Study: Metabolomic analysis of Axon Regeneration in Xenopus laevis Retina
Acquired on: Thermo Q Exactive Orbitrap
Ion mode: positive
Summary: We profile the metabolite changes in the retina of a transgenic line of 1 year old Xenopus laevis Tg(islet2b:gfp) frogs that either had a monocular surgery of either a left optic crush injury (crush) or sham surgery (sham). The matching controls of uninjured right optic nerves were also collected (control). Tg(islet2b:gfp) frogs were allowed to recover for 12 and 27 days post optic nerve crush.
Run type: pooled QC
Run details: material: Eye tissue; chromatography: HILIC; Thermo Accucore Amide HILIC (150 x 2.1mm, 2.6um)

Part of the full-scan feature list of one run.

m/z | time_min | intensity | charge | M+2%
148.096 | 0.97 | 1.3e5 | - | -
385.291 | 0.97 | 1.3e5 | - | -
305.167 | 0.97 | 1.3e5 | - | -
146.019 | 0.97 | 1.2e5 | - | -
166.086 | 0.97 | 1.2e5 | - | -
121.974 | 0.97 | 1.0e5 | - | -
357.260 | 0.97 | 1.0e5 | - | -
269.110 | 0.97 | 9.3e4 | - | -
265.079 | 0.97 | 9.1e4 | - | -
339.152 | 0.97 | 8.9e4 | - | -
263.120 | 0.97 | 7.1e4 | - | -
174.148 | 0.97 | 6.2e4 | - | -
172.979 | 0.97 | 6.2e4 | - | -
272.294 | 0.97 | 6.0e4 | - | -
317.048 | 0.97 | 5.6e4 | - | -
172.169 | 0.97 | 5.5e4 | - | -
431.276 | 0.97 | 5.4e4 | - | -
221.110 | 0.97 | 5.3e4 | - | -
319.182 | 0.97 | 5.0e4 | - | -
280.086 | 0.97 | 4.9e4 | - | -
172.133 | 0.97 | 4.4e4 | - | -
250.118 | 0.97 | 4.3e4 | - | -
281.079 | 0.97 | 4.3e4 | - | -
457.349 | 0.97 | 4.1e4 | - | -
485.244 | 0.97 | 3.9e4 | - | -
389.250 | 0.97 | 3.8e4 | - | -
327.249 | 0.97 | 3.8e4 | - | -
181.043 | 0.97 | 3.7e4 | - | -
317.131 | 0.97 | 3.6e4 | - | -
236.127 | 0.97 | 3.6e4 | - | -
352.320 | 0.97 | 3.6e4 | - | -
763.378 | 0.97 | 3.6e4 | - | -
453.166 | 1.01 | 3.7e5 | 1 | -
342.101 | 1.01 | 1.6e5 | - | -
414.214 | 1.01 | 1.3e5 | - | -
479.358 | 1.01 | 1.2e5 | - | -
477.342 | 1.01 | 8.0e4 | - | -
421.231 | 1.01 | 7.8e4 | - | -
516.294 | 1.01 | 7.6e4 | - | -
461.347 | 1.01 | 7.1e4 | - | -
308.027 | 1.01 | 6.3e4 | - | -
518.310 | 1.01 | 6.2e4 | - | -
140.068 | 1.01 | 5.5e4 | - | -
207.159 | 1.01 | 4.7e4 | - | -
541.261 | 1.01 | 4.1e4 | - | -
433.283 | 1.01 | 3.7e4 | - | -
327.072 | 1.02 | 4.8e5 | 1 | 8
399.249 | 1.02 | 4.7e5 | 1 | -
301.215 | 1.02 | 4.1e5 | 1 | -
437.192 | 1.02 | 3.6e5 | 1 | -
164.040 | 1.02 | 3.3e5 | - | -
268.211 | 1.02 | 2.4e5 | 1 | -
424.362 | 1.02 | 2.2e5 | 1 | -
380.336 | 1.02 | 1.9e5 | 1 | -
284.213 | 1.02 | 1.7e5 | 1 | -
366.320 | 1.02 | 1.6e5 | 1 | -
206.078 | 1.02 | 1.5e5 | - | -
245.110 | 1.02 | 1.5e5 | - | -
300.124 | 1.02 | 1.4e5 | - | -
352.305 | 1.02 | 1.3e5 | - | -
680.479 | 1.02 | 1.2e5 | 1 | -
350.325 | 1.02 | 1.1e5 | - | -
349.273 | 1.02 | 1.1e5 | - | -
473.263 | 1.02 | 9.8e4 | - | -
206.102 | 1.02 | 8.6e4 | - | -
313.082 | 1.02 | 7.6e4 | - | -
299.200 | 1.02 | 7.5e4 | - | -
455.376 | 1.02 | 7.4e4 | - | -
249.105 | 1.02 | 6.9e4 | - | -
367.103 | 1.02 | 6.9e4 | - | -
408.367 | 1.02 | 6.4e4 | - | -
422.383 | 1.02 | 6.0e4 | - | -
485.171 | 1.02 | 6.0e4 | - | -
295.100 | 1.02 | 5.5e4 | - | -
452.393 | 1.02 | 5.3e4 | - | -
447.245 | 1.02 | 4.6e4 | - | -
335.132 | 1.02 | 4.6e4 | - | -
447.357 | 1.02 | 4.2e4 | - | -
267.210 | 1.02 | 3.8e4 | - | -
203.063 | 1.02 | 3.5e4 | - | -
438.378 | 1.04 | 3.2e5 | 1 | -
443.333 | 1.04 | 3.1e5 | - | -
487.359 | 1.04 | 3.0e5 | - | -
394.352 | 1.04 | 2.8e5 | 1 | -
468.388 | 1.04 | 2.5e5 | - | -
415.302 | 1.04 | 2.5e5 | 1 | -
410.346 | 1.04 | 2.4e5 | 1 | -
429.317 | 1.04 | 2.3e5 | 1 | -
221.074 | 1.04 | 2.3e5 | - | -
396.331 | 1.04 | 1.8e5 | 1 | -
473.344 | 1.04 | 1.8e5 | 1 | -
445.312 | 1.04 | 1.7e5 | - | -
503.354 | 1.04 | 1.6e5 | 1 | -
517.370 | 1.04 | 1.3e5 | 1 | -
489.338 | 1.04 | 1.1e5 | 1 | -
132.077 | 1.04 | 9.9e4 | - | -
209.074 | 1.04 | 9.4e4 | - | -
399.244 | 1.04 | 8.0e4 | - | -
503.333 | 1.04 | 7.8e4 | - | -
281.110 | 1.04 | 7.8e4 | - | -
